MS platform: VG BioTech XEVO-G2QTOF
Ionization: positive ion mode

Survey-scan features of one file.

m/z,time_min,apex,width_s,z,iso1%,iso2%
95.053,0.96,7.4e1,7,-,-,-
481.182,5.43,6.9e1,6,-,-,-
527.189,5.44,6.0e2,6,-,-,-
499.207,5.56,1.5e2,8,-,-,-
610.164,5.86,4.3e2,7,-,-,-
494.183,5.89,5.0e1,5,-,-,-
484.205,5.90,3.7e2,5,-,-,-
610.181,5.90,2.4e2,4,-,-,-
493.206,5.90,4.3e1,5,-,-,-
465.197,5.91,1.2e2,6,-,-,-
511.199,5.92,1.4e2,4,-,-,-
591.154,5.94,4.0e1,8,-,-,-
